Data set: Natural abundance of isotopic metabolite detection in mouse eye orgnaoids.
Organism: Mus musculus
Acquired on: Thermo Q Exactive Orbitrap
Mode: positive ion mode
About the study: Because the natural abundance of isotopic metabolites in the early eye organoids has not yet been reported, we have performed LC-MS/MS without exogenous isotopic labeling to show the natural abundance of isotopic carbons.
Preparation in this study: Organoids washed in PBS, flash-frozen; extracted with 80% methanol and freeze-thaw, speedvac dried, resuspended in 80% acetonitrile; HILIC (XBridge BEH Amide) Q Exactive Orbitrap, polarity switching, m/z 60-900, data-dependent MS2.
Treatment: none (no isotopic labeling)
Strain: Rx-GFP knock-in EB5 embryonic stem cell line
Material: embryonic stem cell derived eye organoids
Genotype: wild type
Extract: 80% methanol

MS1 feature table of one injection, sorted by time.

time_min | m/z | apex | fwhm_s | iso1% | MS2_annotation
8.60 | 316.920 | 1.3e7 | 6 | 5 |
8.60 | 373.977 | 6.0e6 | 6 | - |
8.60 | 191.982 | 5.4e6 | 10 | 4 |
8.60 | 414.896 | 3.4e6 | 6 | - |
8.60 | 333.058 | 2.1e6 | 6 | - |
8.60 | 471.954 | 1.7e6 | 5 | - |
8.60 | 431.035 | 1.5e6 | 6 | - |
8.60 | 375.975 | 1.4e6 | 6 | - |
8.60 | 339.995 | 1.4e6 | 6 | - |
8.60 | 512.874 | 1.2e6 | 5 | - |
8.63 | 178.024 | 4.1e7 | 8 | 5 |
8.63 | 116.071 | 2.3e7 | 18 | - |
8.63 | 218.943 | 2.2e7 | 6 | 4 |
8.63 | 300.946 | 1.4e7 | 8 | 6 |
8.63 | 242.019 | 9.7e6 | 6 | 9 |
8.63 | 150.977 | 9.3e6 | 8 | - |
8.63 | 276.001 | 7.8e6 | 8 | - |
8.63 | 358.003 | 6.7e6 | 6 | - |
8.63 | 176.008 | 3.6e6 | 8 | - |
8.63 | 398.923 | 3.6e6 | 6 | - |
8.63 | 317.084 | 2.2e6 | 5 | - |
8.63 | 455.980 | 2.2e6 | 6 | - |
8.63 | 415.061 | 1.6e6 | 5 | - |
8.63 | 330.956 | 1.5e6 | 5 | - |
8.63 | 248.954 | 1.4e6 | 6 | - |
8.63 | 189.987 | 1.3e6 | 6 | - |
8.66 | 64.016 | 2.5e7 | 5 | - |
8.66 | 202.969 | 2.2e7 | 8 | 4 |
8.66 | 120.966 | 1.8e7 | 8 | 2 |
8.66 | 342.030 | 1.0e7 | 6 | 9 |
8.66 | 260.027 | 9.2e6 | 6 | 7 |
8.66 | 226.045 | 7.6e6 | 8 | 9 |
8.66 | 382.949 | 6.1e6 | 6 | - |
8.66 | 424.033 | 3.9e6 | 5 | 10 |
8.66 | 464.952 | 3.4e6 | 5 | - |
8.66 | 192.039 | 2.7e6 | 8 | - |
8.66 | 314.982 | 2.5e6 | 8 | - |
8.66 | 440.006 | 2.2e6 | 6 | - |
8.66 | 399.087 | 1.7e6 | 6 | - |
8.66 | 546.955 | 1.7e6 | 5 | - |
8.66 | 232.980 | 1.3e6 | 8 | - |
8.66 | 324.022 | 1.3e6 | 6 | - |
8.68 | 104.992 | 6.8e7 | 5 | - |
8.68 | 162.050 | 6.0e7 | 11 | 5 |
8.68 | 284.972 | 3.1e7 | 8 | 6 |
8.68 | 146.019 | 2.1e7 | 6 | - |
8.68 | 366.975 | 1.0e7 | 8 | 8 |
8.68 | 448.978 | 5.9e6 | 8 | 11 |
8.68 | 530.981 | 3.4e6 | 8 | 16 |
8.68 | 301.110 | 3.2e6 | 8 | 11 |
8.68 | 506.036 | 2.2e6 | 6 | - |
8.68 | 383.113 | 2.1e6 | 8 | 15 |
8.68 | 612.983 | 2.0e6 | 8 | 18 |
8.68 | 308.048 | 1.6e6 | 10 | - |
8.68 | 174.014 | 1.5e6 | 13 | - |
8.68 | 588.038 | 1.4e6 | 6 | - |
8.68 | 465.116 | 1.3e6 | 8 | 13 |
8.68 | 694.985 | 1.3e6 | 16 | - |
8.68 | 390.051 | 1.2e6 | 10 | 16 |
8.68 | 274.063 | 1.1e6 | 11 | - |
8.71 | 326.056 | 1.8e7 | 13 | 9 |
8.71 | 244.053 | 1.6e7 | 13 | 7 |
8.71 | 203.076 | 3.3e6 | 13 | 8 |
8.71 | 80.948 | 1.3e6 | 63 | - |
8.74 | 408.058 | 7.4e6 | 11 | 12 |
8.74 | 490.062 | 5.6e6 | 13 | 15 |
8.74 | 572.064 | 3.7e6 | 13 | 17 |
8.74 | 654.067 | 2.5e6 | 13 | 16 |
8.74 | 736.069 | 1.6e6 | 13 | 21 |
8.74 | 818.072 | 1.2e6 | 11 | 20 |
8.77 | 64.016 | 1.1e8 | 6 | - |
8.77 | 135.003 | 3.4e7 | 60 | - |
8.77 | 138.013 | 2.6e6 | 60 | - |
8.79 | 176.029 | 2.1e6 | 47 | 5 |
8.79 | 258.069 | 1.5e6 | 61 | 13 |
8.82 | 176.066 | 6.6e6 | 52 | 6 |
8.82 | 340.071 | 1.5e6 | 60 | - |
8.85 | 299.008 | 1.0e7 | 58 | - |
8.87 | 326.956 | 1.1e6 | 66 | - |
8.90 | 244.954 | 2.9e6 | 68 | - |
8.93 | 64.016 | 1.4e8 | 8 | 2 |
8.93 | 105.042 | 6.1e7 | 34 | - |
8.93 | 146.019 | 3.4e7 | 24 | - |
8.93 | 217.006 | 5.8e6 | 58 | - |
8.93 | 381.011 | 3.4e6 | 58 | 11 |
8.93 | 463.014 | 2.4e6 | 58 | - |
8.93 | 545.018 | 1.5e6 | 60 | - |
8.93 | 627.019 | 1.2e6 | 52 | - |
8.93 | 186.986 | 1.2e6 | 34 | - |
8.98 | 64.016 | 1.3e8 | 8 | 2 |
8.98 | 242.037 | 3.1e6 | 34 | 10 |
8.98 | 254.983 | 2.2e6 | 58 | 29 |
8.98 | 285.055 | 1.4e6 | 27 | 11 |
9.01 | 324.040 | 4.1e6 | 34 | - |
9.09 | 64.016 | 1.2e8 | 14 | - |
9.09 | 160.034 | 1.1e7 | 34 | 7 |
9.09 | 225.034 | 3.9e6 | 26 | 6 |
9.09 | 406.043 | 2.1e6 | 31 | 14 |
9.09 | 488.046 | 1.7e6 | 26 | 18 |
9.17 | 65.019 | 3.1e6 | 11 | - |
9.19 | 146.019 | 3.5e7 | 6 | - |
9.25 | 268.983 | 1.8e6 | 66 | - |
9.25 | 186.986 | 1.4e6 | 47 | - |
9.27 | 146.019 | 3.5e7 | 11 | - |
9.27 | 104.988 | 1.2e6 | 11 | - |
9.30 | 64.016 | 1.5e8 | 16 | - |
9.30 | 105.042 | 6.3e7 | 23 | 4 |
9.30 | 186.992 | 3.2e6 | 77 | - |
9.30 | 188.999 | 1.1e6 | 151 | - |
9.36 | 128.953 | 3.5e6 | 29 | - |
9.36 | 802.015 | 1.3e6 | 45 | - |
9.38 | 268.998 | 2.0e8 | 101 | 7 |
9.38 | 351.001 | 7.6e7 | 71 | 9 |
9.38 | 433.004 | 5.4e7 | 66 | - |
9.38 | 515.007 | 3.5e7 | 63 | 13 |
9.38 | 597.009 | 2.1e7 | 61 | 15 |
9.38 | 679.011 | 1.4e7 | 60 | 18 |
9.38 | 761.013 | 1.0e7 | 58 | 20 |
9.38 | 843.016 | 6.7e6 | 58 | 24 |
9.38 | 228.022 | 3.3e6 | 76 | - |
9.38 | 435.009 | 1.5e6 | 64 | 12 |
9.41 | 122.081 | 2.0e6 | 6 | 6 |
9.44 | 104.992 | 1.6e8 | 92 | 2 |
9.46 | 434.007 | 5.5e6 | 64 | - |
9.46 | 268.986 | 1.7e6 | 66 | - |
9.46 | 136.048 | 1.6e6 | 163 | 6 |
9.46 | 720.012 | 1.1e6 | 53 | - |
9.49 | 517.012 | 1.2e6 | 61 | - |
9.52 | 146.019 | 3.5e7 | 10 | - |
9.54 | 64.016 | 1.4e8 | 23 | 3 |
9.57 | 165.991 | 1.3e6 | 27 | - |
9.60 | 186.995 | 1.6e8 | 155 | 4 |
9.62 | 105.042 | 5.5e7 | 21 | 4 |
9.62 | 147.022 | 1.6e6 | 388 | 11 |
9.68 | 298.024 | 3.0e6 | 31 | - |
9.73 | 64.016 | 1.3e8 | 10 | - |
9.73 | 216.022 | 1.4e6 | 31 | - |
9.84 | 64.016 | 1.1e8 | 10 | - |
9.84 | 134.019 | 6.6e6 | 32 | 4 |
9.84 | 153.991 | 1.8e6 | 26 | - |
9.89 | 120.065 | 9.8e6 | 10 | - | C4H10NO3+
9.92 | 90.055 | 3.2e6 | 34 | 4 |
9.95 | 64.016 | 1.0e8 | 10 | - |
9.95 | 164.029 | 9.4e7 | 21 | 5 |
9.95 | 328.035 | 3.4e7 | 23 | 8 |
9.95 | 246.032 | 2.7e7 | 21 | 6 |
9.95 | 410.038 | 1.5e7 | 23 | 9 |
9.95 | 492.041 | 9.9e6 | 23 | 14 |
9.95 | 574.043 | 7.0e6 | 23 | 13 |
9.95 | 387.072 | 6.9e6 | 14 | 9 |
9.95 | 305.069 | 6.2e6 | 14 | 9 |
9.95 | 656.046 | 4.3e6 | 24 | - |
9.95 | 469.075 | 3.4e6 | 14 | 13 |
9.95 | 738.048 | 2.9e6 | 26 | 27 |
9.95 | 551.078 | 2.8e6 | 14 | 17 |
9.95 | 820.051 | 2.3e6 | 24 | 23 |
9.95 | 633.080 | 2.2e6 | 14 | 14 |
9.95 | 205.056 | 2.1e6 | 18 | 7 |
9.95 | 715.082 | 1.4e6 | 16 | 26 |
9.95 | 446.109 | 1.1e6 | 14 | - |
9.97 | 180.003 | 2.3e6 | 21 | 4 |
10.00 | 64.016 | 9.2e7 | 6 | - |
10.08 | 105.042 | 5.1e7 | 26 | 4 |
10.11 | 83.060 | 2.6e6 | 27 | - |
10.24 | 210.017 | 1.0e7 | 16 | 4 |
10.24 | 374.022 | 3.2e6 | 14 | 10 |
10.24 | 188.035 | 2.9e6 | 14 | - |
10.24 | 166.053 | 2.6e6 | 14 | 6 |
10.24 | 456.026 | 1.6e6 | 14 | 13 |
10.24 | 538.028 | 1.3e6 | 14 | 13 |
10.27 | 292.020 | 3.6e6 | 16 | 9 |
10.27 | 268.992 | 2.7e6 | 26 | - |
10.30 | 104.992 | 1.4e8 | 15 | - |
10.30 | 64.016 | 1.0e8 | 21 | - |
10.30 | 146.019 | 2.9e7 | 32 | - |
10.30 | 366.012 | 5.4e6 | 26 | 8 |
10.30 | 448.015 | 4.0e6 | 26 | 11 |
10.30 | 530.018 | 3.5e6 | 24 | 13 |
10.30 | 612.019 | 2.1e6 | 26 | 17 |
10.30 | 694.022 | 1.6e6 | 24 | 16 |
10.30 | 776.024 | 1.3e6 | 23 | 23 |
10.32 | 284.009 | 1.5e7 | 26 | 7 |
10.35 | 624.020 | 1.1e6 | 15 | 20 |
10.38 | 120.003 | 2.1e7 | 29 | 2 |
10.38 | 192.024 | 1.5e7 | 13 | 4 |
10.38 | 214.006 | 1.3e7 | 13 | 5 |
10.38 | 296.009 | 7.0e6 | 15 | 7 |
10.38 | 202.006 | 5.2e6 | 26 | 4 |
10.38 | 378.012 | 4.0e6 | 15 | 10 |
10.38 | 460.015 | 2.6e6 | 15 | 10 |
10.38 | 148.060 | 2.5e6 | 13 | 7 |
10.38 | 542.018 | 1.7e6 | 15 | 17 |
10.40 | 105.042 | 4.0e7 | 44 | - |
10.40 | 83.060 | 3.1e6 | 27 | - |
10.46 | 273.043 | 2.4e6 | 21 | 8 |
10.46 | 437.049 | 1.3e6 | 24 | 12 |
10.48 | 191.040 | 9.1e6 | 19 | 5 |
10.48 | 147.076 | 2.5e6 | 19 | 6 |
10.48 | 355.046 | 2.4e6 | 23 | 8 |
10.48 | 130.050 | 1.5e6 | 19 | - |
